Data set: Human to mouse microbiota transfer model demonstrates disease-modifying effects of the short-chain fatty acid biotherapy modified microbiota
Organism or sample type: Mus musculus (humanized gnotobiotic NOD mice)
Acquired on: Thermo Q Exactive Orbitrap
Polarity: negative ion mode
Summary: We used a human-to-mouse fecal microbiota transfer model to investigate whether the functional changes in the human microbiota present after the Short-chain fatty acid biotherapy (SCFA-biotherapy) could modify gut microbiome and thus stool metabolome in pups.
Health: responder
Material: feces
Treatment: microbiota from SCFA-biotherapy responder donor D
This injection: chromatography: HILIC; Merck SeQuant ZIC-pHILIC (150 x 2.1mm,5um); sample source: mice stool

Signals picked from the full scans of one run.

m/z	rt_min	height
317.196	5.85	7.5e5
379.212	5.85	7.1e5
250.072	5.85	6.7e5
204.091	5.85	6.6e5
390.167	5.85	6.5e5
453.285	5.85	6.2e5
408.148	5.85	6.0e5
208.061	5.85	5.7e5
515.300	5.85	5.7e5
350.172	5.85	5.7e5
336.157	5.85	5.7e5
385.223	5.85	5.6e5
815.565	5.85	5.6e5
387.155	5.85	5.1e5
342.167	5.85	4.9e5
347.243	5.85	4.9e5
212.092	5.85	4.9e5
307.083	5.85	4.9e5
118.904	5.85	4.8e5
276.138	5.85	4.6e5
334.177	5.85	4.5e5
327.181	5.85	4.5e5
180.066	5.85	4.4e5
285.098	5.85	4.3e5
247.028	5.85	4.3e5
621.266	5.85	4.2e5
309.098	5.85	4.1e5
348.108	5.85	4.1e5
306.098	5.85	4.1e5
391.176	5.85	4.0e5
292.083	5.85	3.9e5
322.129	5.85	3.9e5
224.056	5.85	3.8e5
329.160	5.85	3.8e5
194.046	5.85	3.5e5
640.159	5.85	3.5e5
313.165	5.85	3.4e5
202.018	5.85	3.4e5
254.066	5.85	3.3e5
237.077	5.85	3.2e5
212.056	5.85	3.1e5
239.093	5.85	2.9e5
423.177	5.86	2.2e6
242.107	5.86	2.0e6
256.065	5.86	1.5e6
300.193	5.86	1.5e6
179.035	5.86	1.5e6
381.192	5.86	1.4e6
326.136	5.86	1.4e6
196.094	5.86	1.1e6
271.155	5.86	1.1e6
229.072	5.86	1.0e6
238.072	5.86	9.2e5
224.093	5.86	9.2e5
381.228	5.86	9.1e5
210.126	5.86	8.7e5
298.141	5.86	8.3e5
229.119	5.86	7.6e5
157.087	5.86	7.6e5
327.136	5.86	7.5e5
353.172	5.86	7.2e5
258.098	5.86	7.1e5
269.176	5.86	7.1e5
195.086	5.86	6.8e5
425.218	5.86	6.8e5
263.129	5.86	6.7e5
259.082	5.86	6.5e5
485.221	5.86	6.3e5
210.077	5.86	5.8e5
116.907	5.86	5.6e5
279.123	5.86	5.4e5
371.229	5.86	5.3e5
206.082	5.86	5.2e5
215.093	5.86	5.2e5
407.207	5.86	5.1e5
199.098	5.86	5.0e5
297.061	5.86	5.0e5
202.074	5.86	5.0e5
182.082	5.86	4.9e5
256.082	5.86	4.8e5
197.093	5.86	4.6e5
399.167	5.86	4.6e5
207.103	5.86	4.6e5
220.062	5.86	4.5e5
183.066	5.86	4.3e5
395.183	5.86	4.2e5
392.181	5.86	4.0e5
121.058	5.86	3.9e5
315.072	5.86	3.8e5
202.108	5.86	3.7e5
450.224	5.86	3.7e5
174.023	5.86	3.6e5
213.113	5.86	3.5e5
101.024	5.86	3.4e5
284.078	5.86	3.3e5
91.055	5.86	3.0e5
257.139	5.88	2.8e6
295.130	5.88	2.6e6
316.187	5.88	1.6e6
319.074	5.88	1.5e6
